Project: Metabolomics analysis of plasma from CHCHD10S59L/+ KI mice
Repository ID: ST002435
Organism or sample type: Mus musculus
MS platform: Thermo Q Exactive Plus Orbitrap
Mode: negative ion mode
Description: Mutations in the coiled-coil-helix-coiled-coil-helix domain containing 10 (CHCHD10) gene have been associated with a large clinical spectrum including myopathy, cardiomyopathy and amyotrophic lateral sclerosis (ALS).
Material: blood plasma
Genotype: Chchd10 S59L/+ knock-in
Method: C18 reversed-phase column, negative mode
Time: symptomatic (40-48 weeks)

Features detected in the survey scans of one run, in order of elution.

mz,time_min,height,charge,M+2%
257.151,9.40,7.6e4,-,-
330.156,9.40,8.2e4,-,-
214.108,9.40,7.9e4,-,-
197.118,9.42,7.9e4,-,-
243.085,9.42,7.3e4,-,-
233.139,9.43,8.9e4,-,-
228.124,9.43,6.5e4,-,-
256.847,9.43,5.5e4,-,-
259.119,9.44,2.1e5,1,-
305.101,9.44,1.2e5,1,-
305.161,9.44,6.0e4,-,-
100.925,9.44,1.9e5,-,-
300.903,9.44,7.6e4,-,-
142.995,9.45,7.4e4,-,-
112.997,9.45,6.7e4,-,-
252.904,9.45,6.2e4,-,-
274.886,9.45,5.5e4,-,-
185.081,9.46,2.7e5,-,-
130.983,9.46,8.9e4,-,-
92.928,9.46,8.7e4,-,-
520.911,9.46,6.8e4,-,-
299.114,9.46,5.5e4,-,-
157.011,9.47,2.5e5,-,-
268.117,9.47,1.7e5,-,-
268.869,9.47,1.0e5,-,-
269.103,9.47,8.9e4,-,-
253.070,9.48,1.1e5,-,-
487.306,9.50,8.0e4,-,-
232.091,9.50,6.6e4,-,-
313.130,9.50,1.4e5,-,-
326.904,9.50,8.0e4,-,-
397.110,9.51,1.1e5,-,-
112.972,9.51,5.8e4,-,-
243.064,9.51,6.5e4,-,-
229.025,9.52,7.9e4,-,-
497.335,9.52,6.7e4,-,-
211.097,9.52,2.7e5,-,-
258.171,9.52,1.5e5,-,-
127.075,9.52,1.3e5,-,-
583.281,9.52,1.1e5,1,-
